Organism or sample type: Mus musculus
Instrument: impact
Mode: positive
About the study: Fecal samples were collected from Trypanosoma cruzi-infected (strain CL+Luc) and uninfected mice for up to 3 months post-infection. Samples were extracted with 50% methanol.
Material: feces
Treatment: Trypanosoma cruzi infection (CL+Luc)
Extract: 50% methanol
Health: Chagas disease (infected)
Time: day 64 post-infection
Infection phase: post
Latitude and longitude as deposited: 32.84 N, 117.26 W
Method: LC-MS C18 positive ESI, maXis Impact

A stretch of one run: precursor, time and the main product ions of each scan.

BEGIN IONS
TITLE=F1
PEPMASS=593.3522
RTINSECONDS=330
124.080 80
180.105 999
181.109 115
303.173 628
304.176 116
343.168 158
344.174 108
345.178 22
468.251 119
469.254 40
END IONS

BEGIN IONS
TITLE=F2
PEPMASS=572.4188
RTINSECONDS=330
103.080 174
117.095 61
131.074 999
132.078 71
175.137 46
189.115 79
247.158 32
505.334 109
END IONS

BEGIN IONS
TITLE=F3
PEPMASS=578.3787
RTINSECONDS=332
447.300 21
505.336 999
506.339 257
507.344 48
END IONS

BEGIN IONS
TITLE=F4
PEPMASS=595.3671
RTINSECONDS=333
124.080 55
180.106 999
181.109 123
303.173 481
304.177 86
305.186 24
343.168 67
344.174 45
345.182 24
468.251 55
470.267 39
END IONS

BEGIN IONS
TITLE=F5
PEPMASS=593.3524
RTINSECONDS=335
124.080 61
180.106 999
181.109 112
303.173 486
304.176 90
343.168 100
344.174 65
468.252 67
469.255 21
470.266 23
END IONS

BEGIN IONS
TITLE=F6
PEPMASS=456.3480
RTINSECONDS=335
85.033 999
95.090 129
107.090 95
121.105 431
133.105 139
135.121 359
144.106 309
145.107 98
147.121 166
149.101 201
149.136 185
159.121 105
161.137 132
165.132 129
175.152 90
241.197 101
259.209 189
277.219 851
278.222 193
361.241 226
379.250 288
380.253 91
END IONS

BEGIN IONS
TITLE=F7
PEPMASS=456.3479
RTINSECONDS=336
83.091 90
85.033 999
93.074 91
95.090 129
107.090 118
109.106 108
121.106 342
133.105 153
135.121 361
144.106 312
145.106 92
147.121 155
149.100 418
149.136 172
161.136 113
165.132 86
189.130 106
259.209 148
277.219 724
278.223 141
361.239 185
379.249 159
END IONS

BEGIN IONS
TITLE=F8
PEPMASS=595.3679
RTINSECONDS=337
124.080 35
180.106 999
181.109 120
303.173 346
304.175 61
305.188 31
343.169 28
344.174 26
345.182 21
457.257 48
468.249 26
470.265 43
END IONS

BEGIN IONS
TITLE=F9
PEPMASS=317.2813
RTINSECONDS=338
81.075 623
83.090 633
93.075 488
95.090 999
97.105 788
105.075 232
107.090 495
109.106 676
119.089 444
121.105 699
123.120 436
133.105 536
135.120 759
137.064 219
137.099 284
147.120 643
149.137 513
151.116 375
161.136 383
175.153 264
249.187 290
263.239 237
END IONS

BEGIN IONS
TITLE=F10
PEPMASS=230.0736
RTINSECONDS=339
115.058 51
130.033 197
130.068 60
140.053 59
147.029 38
156.084 85
158.064 390
159.067 34
169.056 534
170.063 93
174.041 243
175.024 38
182.064 41
184.080 82
186.041 59
196.079 75
197.086 75
202.035 999
202.072 70
203.039 82
204.031 38
215.044 90
END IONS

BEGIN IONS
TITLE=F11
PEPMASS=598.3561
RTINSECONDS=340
124.079 31
126.027 29
146.064 148
162.059 999
163.062 102
180.105 713
181.108 102
190.054 514
191.055 43
208.063 664
209.067 75
303.174 165
304.176 49
305.186 40
319.245 31
337.255 119
345.183 31
355.265 92
356.269 30
457.258 27
462.269 156
463.272 36
END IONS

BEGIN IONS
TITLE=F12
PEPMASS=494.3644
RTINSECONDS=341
85.033 528
86.036 22
109.106 21
111.047 34
123.048 961
124.052 86
137.064 40
144.105 136
147.048 22
149.063 40
149.101 36
163.079 51
305.250 243
306.253 55
315.234 21
333.244 999
334.248 248
335.251 29
351.255 41
399.254 22
435.276 190
436.278 73
END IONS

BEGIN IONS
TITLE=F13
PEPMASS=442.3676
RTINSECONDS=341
81.075 43
85.033 999
86.037 47
95.090 78
97.106 51
109.105 67
111.122 36
121.106 39
123.121 38
133.106 47
135.121 54
144.106 251
147.120 48
149.101 67
149.136 50
161.136 32
175.151 30
245.230 42
249.190 37
263.240 86
269.183 36
365.272 49
END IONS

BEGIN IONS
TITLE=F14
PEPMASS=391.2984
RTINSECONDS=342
105.074 187
107.090 186
121.106 194
133.105 260
135.122 164
145.106 296
147.120 307
159.121 499
161.136 361
173.135 168
185.136 160
187.152 145
199.151 240
201.167 219
213.166 193
215.183 333
309.260 313
327.271 422
337.254 291
355.265 999
356.267 196
373.275 230
END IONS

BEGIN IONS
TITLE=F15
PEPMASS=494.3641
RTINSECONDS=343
85.033 472
119.091 29
123.048 863
124.052 85
126.026 29
137.064 32
144.106 149
149.063 32
149.100 206
151.079 46
163.079 50
165.094 92
189.130 143
305.251 230
306.255 55
333.246 999
334.249 261
351.253 38
399.255 34
413.267 36
435.276 238
436.275 66
END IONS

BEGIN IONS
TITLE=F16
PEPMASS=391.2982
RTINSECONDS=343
95.090 215
105.074 197
109.106 198
121.105 156
131.090 169
133.105 303
135.122 158
145.104 267
147.121 397
159.120 708
161.137 322
173.135 241
177.131 210
199.153 261
201.166 178
213.167 207
215.183 220
309.257 175
335.243 153
337.255 344
355.264 999
373.278 271
END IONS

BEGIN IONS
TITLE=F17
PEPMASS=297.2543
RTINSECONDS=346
67.060 214
79.059 343
81.075 725
91.059 228
93.075 420
95.090 999
105.074 217
107.090 411
109.106 629
119.089 230
121.105 418
123.122 257
131.090 217
133.105 140
135.121 493
137.136 152
145.105 148
147.121 247
149.136 186
161.137 213
261.224 229
279.235 295
END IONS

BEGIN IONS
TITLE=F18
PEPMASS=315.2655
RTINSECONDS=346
67.060 176
79.059 162
81.075 623
91.059 137
93.074 301
95.090 999
105.074 141
107.090 297
109.106 776
119.090 205
121.105 385
123.121 266
131.089 162
133.105 290
135.121 444
147.121 237
149.137 183
155.110 142
159.121 137
161.136 227
261.225 235
279.235 218
END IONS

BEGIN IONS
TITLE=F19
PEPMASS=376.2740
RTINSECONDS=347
95.090 165
107.090 133
109.106 152
121.105 170
133.105 144
135.121 168
147.121 255
149.136 179
161.136 181
201.167 111
208.148 211
209.132 549
215.183 169
218.132 203
243.213 111
275.178 290
292.205 999
293.190 492
302.189 983
303.192 168
357.281 557
358.284 168
END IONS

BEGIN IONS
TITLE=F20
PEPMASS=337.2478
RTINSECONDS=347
107.091 162
133.106 207
135.121 329
136.056 215
147.119 179
231.094 164
283.065 999
284.064 173
321.262 329
335.220 862
END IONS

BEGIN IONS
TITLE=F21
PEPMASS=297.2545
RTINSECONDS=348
67.060 217
79.058 152
81.075 535
91.059 223
93.075 383
95.090 999
97.069 217
97.105 180
105.075 168
107.090 508
109.105 470
119.090 188
121.106 406
125.101 165
133.105 240
135.122 338
145.105 176
147.121 290
151.115 172
161.137 159
261.225 139
279.237 159
END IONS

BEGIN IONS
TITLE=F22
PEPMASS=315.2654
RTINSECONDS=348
67.060 211
79.059 251
81.076 645
91.059 181
93.074 362
95.090 999
97.069 167
105.074 185
107.090 358
109.106 673
119.090 188
121.105 371
123.121 337
131.090 200
133.105 304
135.121 385
147.121 279
149.137 200
161.136 307
173.133 172
261.224 259
279.236 249
END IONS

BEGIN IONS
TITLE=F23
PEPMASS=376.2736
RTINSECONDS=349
95.090 246
105.074 285
107.090 436
109.106 357
119.090 302
121.106 403
133.105 614
135.120 678
147.120 887
149.136 523
159.121 297
161.136 619
175.151 316
187.151 234
201.167 419
215.183 247
261.188 291
292.206 333
302.190 287
339.269 313
357.282 999
358.284 390
END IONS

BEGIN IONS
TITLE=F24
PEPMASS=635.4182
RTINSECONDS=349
131.074 103
132.078 32
563.378 999
564.382 310
565.382 39
END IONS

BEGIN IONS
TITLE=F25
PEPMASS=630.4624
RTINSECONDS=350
103.080 133
117.095 69
131.074 999
132.078 84
175.138 32
189.115 129
190.119 25
247.158 41
563.376 120
END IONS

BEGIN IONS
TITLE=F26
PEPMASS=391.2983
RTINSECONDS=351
107.090 83
109.105 78
119.090 71
133.105 107
145.105 568
147.121 146
149.136 218
159.121 133
161.136 126
199.152 239
201.167 180
213.167 150
215.183 191
227.183 113
245.156 105
309.260 999
310.264 232
319.245 94
337.256 246
355.266 594
356.269 115
373.276 87
END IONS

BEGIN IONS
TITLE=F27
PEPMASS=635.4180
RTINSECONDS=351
131.073 78
157.102 48
165.093 33
299.135 55
309.260 66
320.128 85
355.269 84
373.277 36
563.378 999
564.381 412
565.386 82
633.355 45
END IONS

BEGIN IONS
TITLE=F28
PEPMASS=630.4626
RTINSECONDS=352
85.071 22
103.079 145
117.095 75
131.075 999
132.079 102
133.106 22
135.122 22
175.136 92
189.116 155
210.154 32
219.164 22
247.157 44
248.163 21
305.200 21
309.239 26
355.265 44
373.275 44
536.254 23
563.378 167
613.415 23
END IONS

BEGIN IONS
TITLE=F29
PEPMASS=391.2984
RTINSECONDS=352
107.090 120
109.106 98
119.090 95
133.105 134
145.106 625
147.121 184
149.137 254
159.121 178
161.136 144
173.137 85
199.152 262
201.168 201
213.167 187
215.183 198
227.183 122
245.157 99
309.261 999
310.264 245
319.245 89
337.255 222
355.266 542
356.269 114
END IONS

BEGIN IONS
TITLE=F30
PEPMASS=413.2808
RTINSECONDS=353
95.091 516
109.106 419
119.090 461
133.105 587
135.122 613
147.120 785
157.105 704
159.119 498
161.136 581
173.138 364
201.166 392
213.168 544
252.193 378
253.200 611
255.214 390
335.192 552
353.205 370
357.278 473
367.221 690
378.340 999
395.367 825
397.307 362
END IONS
